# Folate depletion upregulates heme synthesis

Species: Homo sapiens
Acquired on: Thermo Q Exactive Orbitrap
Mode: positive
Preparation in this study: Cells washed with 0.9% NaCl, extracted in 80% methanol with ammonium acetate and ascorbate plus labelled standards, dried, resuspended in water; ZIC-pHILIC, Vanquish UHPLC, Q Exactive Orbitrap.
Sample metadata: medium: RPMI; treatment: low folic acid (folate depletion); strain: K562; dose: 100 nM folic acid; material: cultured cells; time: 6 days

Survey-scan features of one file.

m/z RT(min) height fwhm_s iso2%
82.728 1.69 2.5e5 15 -
256.850 1.72 1.6e6 11 -
399.251 1.72 1.5e6 13 -
401.341 1.72 1.4e6 15 -
776.581 1.72 8.9e5 9 -
859.603 1.72 6.9e5 13 -
690.507 1.72 5.3e5 17 -
692.522 1.72 5.2e5 13 -
689.559 1.72 5.2e5 13 -
752.520 1.72 4.5e5 11 -
731.605 1.72 4.5e5 15 -
86.727 1.72 3.7e5 13 -
167.034 1.72 3.7e5 13 -
338.342 1.72 3.6e5 11 -
815.694 1.72 3.5e5 19 -
190.145 1.72 3.3e5 15 -
78.615 1.72 2.8e5 11 -
650.440 1.72 2.7e5 9 -
816.641 1.76 1.1e6 17 -
785.650 1.76 9.4e5 19 -
243.684 1.76 6.7e5 9 -
729.592 1.76 5.5e5 17 -
709.547 1.76 4.4e5 9 -
185.077 1.76 4.1e5 19 -
304.175 1.79 1.3e6 13 -
374.145 1.79 7.5e5 9 -
728.558 1.79 4.0e5 15 -
728.522 1.79 3.6e5 11 -
287.149 1.79 3.4e5 9 -
387.193 1.79 3.4e5 9 -
213.099 1.79 3.0e5 11 -
243.183 1.83 1.5e6 13 -
376.087 1.83 1.4e6 11 -
568.340 1.83 1.3e6 15 -
393.114 1.83 1.2e6 11 -
356.352 1.83 1.2e6 22 -
358.077 1.83 1.2e6 11 -
544.341 1.83 1.2e6 17 -
235.081 1.83 1.1e6 9 -
570.356 1.83 1.0e6 15 -
329.005 1.83 9.1e5 17 -
814.687 1.83 7.9e5 28 -
546.356 1.83 7.7e5 17 -
316.321 1.83 6.4e5 19 -
329.087 1.83 5.1e5 9 -
315.174 1.83 2.5e5 9 -
508.377 1.83 2.5e5 9 -
347.097 1.87 1.5e6 13 -
228.196 1.87 1.4e6 19 -
330.337 1.87 8.6e5 22 -
228.150 1.87 8.3e5 13 -
203.055 1.87 7.1e5 13 -
241.071 1.87 6.7e5 9 -
415.135 1.87 5.6e5 15 -
482.325 1.87 4.6e5 15 -
358.368 1.87 4.2e5 17 -
480.309 1.87 4.1e5 9 -
277.199 1.87 4.0e5 19 -
480.345 1.87 3.3e5 11 -
316.103 1.90 1.3e6 30 -
348.129 1.90 1.2e6 13 -
169.013 1.90 1.0e6 9 -
210.076 1.90 9.4e5 13 -
123.081 1.90 5.7e5 11 -
384.093 1.90 5.0e5 9 -
468.114 1.90 4.9e5 13 -
379.171 1.90 4.8e5 9 -
510.356 1.90 4.7e5 17 -
158.154 1.90 3.9e5 17 -
306.082 1.90 3.7e5 9 -
403.135 1.90 3.3e5 9 -
173.081 1.94 1.5e6 11 -
303.071 1.94 1.4e6 11 -
169.086 1.94 1.3e6 11 -
319.066 1.94 1.3e6 9 -
418.098 1.94 1.2e6 11 -
210.040 1.94 8.0e5 9 -
234.134 1.94 7.0e5 9 -
328.103 1.94 6.7e5 30 -
353.098 1.94 5.9e5 19 -
271.129 1.94 5.6e5 13 -
391.171 1.94 4.5e5 11 -
168.029 1.94 4.2e5 9 -
370.114 1.94 4.1e5 11 -
293.077 1.94 3.8e5 9 -
329.134 1.94 3.8e5 9 -
447.161 1.94 3.0e5 9 -
308.134 1.94 2.3e5 11 -
290.087 1.97 1.6e6 49 -
445.145 1.97 8.7e5 11 -
413.119 1.97 8.6e5 13 -
360.129 1.97 8.6e5 11 -
402.103 1.97 8.1e5 19 -
338.145 1.97 7.5e5 11 -
270.097 1.97 7.0e5 13 -
405.151 1.97 7.0e5 11 -
435.125 1.97 6.8e5 9 -
287.076 1.97 5.8e5 13 -
230.102 1.97 5.2e5 13 -
260.113 1.97 5.2e5 15 -
263.076 1.97 5.2e5 13 -
354.082 1.97 4.1e5 17 -
373.124 1.97 3.9e5 15 -
283.044 2.01 1.4e6 17 -
342.082 2.01 1.3e6 15 -
239.066 2.01 1.3e6 17 -
395.166 2.01 1.2e6 11 -
241.082 2.01 1.0e6 32 -
303.119 2.01 1.0e6 11 -
116.034 2.01 1.0e6 11 -
191.055 2.01 9.8e5 9 -
324.071 2.01 9.2e5 11 -
326.087 2.01 9.1e5 19 -
310.113 2.01 8.7e5 13 -
346.113 2.01 7.7e5 17 -
372.092 2.01 7.2e5 30 -
370.077 2.01 6.9e5 15 -
257.066 2.01 6.7e5 13 -
297.108 2.01 6.4e5 11 -
494.325 2.01 6.3e5 17 -
408.150 2.01 5.8e5 13 -
323.145 2.01 5.6e5 13 -
383.109 2.01 5.5e5 11 -
520.337 2.01 5.5e5 17 -
225.040 2.01 5.4e5 9 -
240.087 2.01 5.1e5 13 -
296.076 2.01 5.0e5 11 -
376.124 2.01 5.0e5 19 -
345.129 2.01 4.9e5 15 -
298.056 2.01 4.8e5 13 -
339.082 2.01 4.7e5 21 -
335.145 2.01 4.6e5 11 -
347.145 2.01 4.1e5 13 -
238.071 2.01 4.1e5 9 -
302.305 2.01 4.0e5 19 -
334.077 2.01 3.8e5 11 -
564.359 2.01 3.8e5 9 -
385.124 2.01 3.6e5 11 -
308.097 2.03 6.1e5 9 -
356.098 2.05 1.6e6 21 -
347.108 2.05 1.5e6 9 -
219.050 2.05 1.3e6 11 -
274.274 2.05 1.3e6 19 -
425.177 2.05 1.2e6 11 -
327.082 2.05 7.6e5 11 -
380.119 2.05 7.4e5 9 -
268.102 2.05 6.3e5 15 -
215.055 2.05 5.8e5 9 -
329.098 2.05 5.7e5 28 -
322.113 2.05 3.7e5 13 -
323.087 2.05 3.5e5 13 -
289.103 2.08 1.5e6 30 -
154.050 2.08 1.2e6 17 -
295.150 2.08 1.1e6 13 -
271.093 2.08 1.1e6 73 -
194.045 2.08 1.1e6 13 -
330.082 2.08 1.0e6 30 -
284.077 2.08 8.7e5 41 -
173.045 2.08 8.1e5 13 -
226.035 2.08 7.0e5 15 -
423.161 2.08 6.2e5 26 -
432.281 2.08 5.7e5 9 -
152.034 2.08 5.3e5 56 -
369.093 2.08 4.8e5 15 -
308.134 2.08 3.9e5 6 -
308.076 2.08 2.5e5 9 -
305.134 2.12 1.3e6 15 -
169.013 2.12 1.1e6 15 -
113.023 2.12 9.8e5 11 -
333.129 2.12 8.7e5 26 -
153.066 2.12 7.7e5 11 -
394.135 2.12 7.1e5 15 -
341.098 2.12 6.2e5 58 -
300.108 2.12 3.6e5 13 -
175.072 2.15 1.3e6 9 -
357.129 2.15 1.2e6 15 -
151.050 2.15 1.0e6 15 -
241.034 2.15 9.9e5 11 -
358.113 2.15 9.7e5 30 -
251.066 2.15 9.5e5 17 -
88.039 2.15 8.9e5 11 -
280.045 2.15 5.6e5 9 -
211.181 2.15 4.5e5 28 -
273.061 2.19 1.6e6 13 -
213.040 2.19 1.6e6 15 -
146.045 2.19 1.4e6 9 -
231.050 2.19 1.2e6 9 -
188.092 2.19 1.1e6 19 -
286.056 2.19 1.1e6 13 -
233.077 2.19 1.1e6 9 -
180.029 2.19 9.0e5 13 -
265.082 2.19 8.7e5 15 -
287.124 2.19 7.8e5 11 -
275.088 2.19 7.3e5 54 -
269.113 2.19 7.3e5 15 -
229.071 2.19 7.0e5 9 -
245.066 2.19 7.0e5 17 -
430.098 2.19 6.8e5 11 -
293.077 2.19 6.0e5 9 -
255.062 2.19 5.9e5 17 -
